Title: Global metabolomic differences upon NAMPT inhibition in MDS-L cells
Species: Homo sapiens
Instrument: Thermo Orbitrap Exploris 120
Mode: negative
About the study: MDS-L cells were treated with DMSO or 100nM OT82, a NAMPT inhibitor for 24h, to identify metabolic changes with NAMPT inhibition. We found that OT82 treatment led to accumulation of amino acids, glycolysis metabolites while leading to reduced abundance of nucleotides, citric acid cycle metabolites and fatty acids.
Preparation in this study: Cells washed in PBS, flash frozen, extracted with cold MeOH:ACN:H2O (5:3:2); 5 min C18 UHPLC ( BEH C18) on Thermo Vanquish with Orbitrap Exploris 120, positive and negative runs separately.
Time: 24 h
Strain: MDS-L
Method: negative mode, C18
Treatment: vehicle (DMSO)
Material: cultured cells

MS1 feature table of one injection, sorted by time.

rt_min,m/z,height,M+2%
2.45,126.905,6.8e4,-
2.45,297.280,6.2e4,-
2.45,141.924,5.1e4,-
2.45,96.009,4.7e4,-
2.45,171.832,4.5e4,-
2.45,301.093,4.3e4,-
2.45,137.987,4.2e4,-
2.45,429.214,3.7e4,-
2.45,82.954,3.5e5,-
2.45,281.173,2.3e5,-
2.45,505.375,2.0e5,-
2.45,607.444,1.5e5,-
2.45,163.040,8.2e4,-
2.45,331.140,8.1e4,-
2.45,211.134,6.8e4,-
2.45,98.025,6.8e4,-
2.45,121.944,5.2e4,-
2.45,80.002,4.9e4,-
2.45,367.161,2.9e4,-
2.46,361.187,3.1e5,-
2.46,301.166,2.4e5,-
2.46,236.096,1.9e5,-
2.46,337.143,1.4e5,-
2.46,347.171,7.1e4,-
2.46,269.249,5.8e4,-
2.46,227.074,4.9e4,-
2.46,538.378,4.9e4,-
2.46,501.434,4.4e4,-
2.46,307.095,3.4e4,-
2.46,747.518,1.7e5,-
2.46,259.082,8.8e4,-
2.46,445.247,5.4e4,-
2.46,158.976,5.3e4,-
2.46,442.266,5.1e4,-
2.46,507.191,5.1e4,-
2.46,115.076,3.8e4,-
2.46,487.268,3.7e4,-
2.46,145.051,8.0e4,-
2.46,152.002,6.6e4,-
2.46,212.979,4.8e4,-
2.46,779.571,4.7e4,-
2.46,116.035,4.7e4,-
2.46,611.400,4.0e4,-
2.46,287.150,3.5e4,-
2.47,138.860,7.2e4,-
2.47,627.539,6.2e4,-
2.47,329.161,4.9e4,-
2.47,128.933,4.7e4,-
2.47,329.124,4.6e4,-
2.47,371.317,3.3e4,-
2.47,447.064,1.6e5,-
2.47,399.275,5.0e4,-
2.47,451.325,4.4e4,-
2.47,343.140,3.5e4,-
2.48,614.563,5.5e4,-
2.48,95.952,4.9e4,-
2.48,596.348,4.7e4,-
2.48,147.019,4.6e4,-
2.48,731.436,4.2e4,-
2.48,417.212,4.2e4,-
2.48,812.545,3.9e4,-
2.48,257.067,3.7e4,-
2.48,680.478,2.9e4,-
2.48,227.093,8.8e4,-
2.48,612.386,7.2e4,-
2.49,269.212,1.9e5,-
2.49,567.339,4.1e4,-
2.49,162.914,4.0e4,-
2.49,136.893,3.6e4,-
2.49,241.217,3.4e4,-
2.49,780.519,3.4e4,-
2.49,337.236,5.2e4,-
2.49,146.908,4.0e4,-
2.49,66.018,3.9e4,-
2.49,447.236,3.6e4,-
2.49,229.145,3.1e4,-
2.50,129.019,1.5e5,-
2.50,369.301,1.5e5,-
2.50,133.992,9.6e4,-
2.50,257.139,6.3e4,-
2.50,185.045,5.8e4,-
2.50,269.103,4.5e4,-
2.50,542.301,3.7e4,-
2.50,299.202,2.4e5,-
2.50,611.384,1.7e5,-
2.50,629.497,1.5e5,-
2.50,585.529,1.4e5,-
2.50,85.004,5.2e4,-
2.50,345.155,4.8e4,-
2.50,285.207,4.8e4,-
2.50,247.082,4.2e4,-
2.50,185.155,3.2e4,-
2.51,536.406,6.7e4,-
2.51,429.213,6.1e4,-
2.51,698.973,5.8e4,-
2.51,341.270,5.5e4,-
2.51,135.043,4.3e4,-
2.51,775.548,4.2e4,-
2.51,773.533,3.8e4,-
2.51,472.267,3.7e4,-
